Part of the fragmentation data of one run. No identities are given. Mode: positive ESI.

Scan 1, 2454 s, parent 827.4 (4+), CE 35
597.2 281
640.0 391
755.1 233
758.5 488
759.6 312
773.1 890
773.8 571
780.6 381
781.7 231
791.7 321
809.4 1000
810.3 891
812.3 297
814.0 307
814.9 240
873.4 242
882.3 260
887.0 245
938.9 299
944.3 326
948.4 395
993.4 261
1001.2 336
1002.0 854
1002.9 264
1027.3 249
1028.4 498
1058.6 280

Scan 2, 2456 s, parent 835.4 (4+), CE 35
379.8 194
605.8 144
653.5 185
658.3 169
662.6 151
714.6 159
758.5 659
759.8 431
765.7 1000
780.1 375
780.8 270
803.1 271
803.8 304
817.2 261
818.1 166
822.4 844
855.5 308
861.5 142
927.6 200
932.6 242
951.4 205
1008.7 457
1009.5 483
1045.7 180
1065.5 232
1204.5 234
1248.0 189
1291.6 427

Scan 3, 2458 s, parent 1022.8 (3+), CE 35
669.5 107
689.4 369
798.5 121
900.9 120
910.6 1000
915.2 100
942.4 314
983.3 101
984.2 267
990.4 141
996.4 149
999.7 150
1001.8 162
1004.6 320
1005.4 250
1007.8 99
1051.6 201
1063.1 320
1156.1 116
1199.6 726
1229.7 179
1247.7 517
1249.2 267
1275.8 685
1386.8 138
1657.0 200
1689.2 218
1690.0 154

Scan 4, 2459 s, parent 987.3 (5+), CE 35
848.1 92
911.0 92
911.7 63
928.0 243
932.4 887
960.8 56
967.7 159
968.3 141
969.4 162
970.3 52
1013.7 255
1024.3 67
1051.3 131
1076.4 54
1080.1 293
1080.8 124
1113.5 178
1124.7 51
1155.8 71
1189.6 70
1190.6 114
1198.5 86
1201.0 112
1207.6 173
1208.7 73
1236.7 110
1237.5 67
1242.8 1000

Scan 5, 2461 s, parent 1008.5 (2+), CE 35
601.5 106
758.5 299
780.3 171
836.9 1000
845.5 222
846.7 93
894.3 171
932.7 646
933.7 260
942.9 164
951.2 732
951.9 568
971.5 496
972.6 163
986.0 107
990.6 334
991.6 254
1045.7 602
1046.8 268
1084.5 199
1085.6 156
1171.8 104
1201.9 506
1202.9 291
1226.9 124
1240.7 135
1314.9 148
1316.0 147

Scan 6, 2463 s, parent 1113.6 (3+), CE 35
758.5 89
836.9 164
932.6 151
938.6 79
951.1 107
951.8 95
959.1 209
999.0 217
1004.8 76
1032.6 76
1038.5 140
1045.7 167
1077.4 58
1093.2 88
1095.0 99
1096.0 94
1201.6 564
1202.5 142
1205.0 76
1239.3 57
1258.7 72
1259.4 100
1389.3 61
1428.1 87
1429.2 170
1430.0 106
1437.2 106
1438.3 1000

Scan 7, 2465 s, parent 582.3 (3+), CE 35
237.1 193
265.0 100
554.6 22
611.2 67
684.7 368
685.6 23
740.9 1000
741.7 893
822.5 32
823.3 34

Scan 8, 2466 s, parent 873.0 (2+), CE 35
265.1 177
378.2 180
459.4 428
507.3 128
574.5 237
620.3 254
684.4 409
685.1 188
687.5 253
741.2 981
850.8 799
851.9 222
854.4 201
855.1 249
961.7 170
979.6 867
1089.6 244
1090.7 559
1091.7 128
1107.7 900
1108.7 343
1220.9 1000
1221.8 366
1286.7 257
1357.6 179
1367.8 654
1368.9 242
1480.9 150

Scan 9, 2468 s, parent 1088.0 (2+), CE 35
420.4 116
481.2 126
608.4 279
695.4 462
727.3 120
728.5 1000
729.6 319
748.4 116
808.5 260
840.5 168
877.6 123
923.6 261
972.3 171
994.5 263
1070.0 154
1070.7 219
1166.7 405
1280.7 554
1281.8 156
1367.6 123
1427.8 897
1428.8 249
1480.7 123
1540.9 187
1655.8 435
1656.9 154
1754.9 108
1755.8 115

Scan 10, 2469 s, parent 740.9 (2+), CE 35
233.1 133
261.1 212
459.5 406
545.7 413
574.6 336
611.0 1000
611.7 201
684.5 372
687.5 301
704.9 154
714.7 154
718.4 151
720.7 133
722.3 405
723.3 372
724.4 127
794.4 153
850.7 814
851.7 171
961.7 260
979.7 753
980.7 199
1022.5 237
1090.7 269
1093.4 248
1107.7 599
1206.6 186
1220.8 470

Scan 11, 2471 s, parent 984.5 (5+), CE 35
911.1 83
923.3 57
928.0 141
928.9 77
932.4 789
946.6 64
962.5 62
965.9 117
966.9 104
967.8 261
970.0 66
1007.9 75
1013.6 188
1051.4 137
1074.7 63
1076.5 64
1080.4 381
1113.2 132
1156.1 83
1175.6 62
1177.6 59
1193.0 62
1193.8 94
1194.7 77
1197.7 168
1237.0 139
1242.8 1000
1243.7 85

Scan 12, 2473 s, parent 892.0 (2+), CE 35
355.2 38
454.2 52
579.3 69
583.4 38
597.3 49
668.4 21
678.5 90
696.4 302
728.5 56
771.0 519
1087.7 1000
1186.2 31
1186.8 175
1372.8 34

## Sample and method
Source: Homo sapiens
MS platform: Thermo LTQ XL
Run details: fraction: gel slice G; treatment: exercise on treadmill; method: gel loaded with 2ug_Protein; material: sweat; chromatography: Reversed phase; Easy-Spray PepMap 50µm x 150µm, 100Å, 2µm
Data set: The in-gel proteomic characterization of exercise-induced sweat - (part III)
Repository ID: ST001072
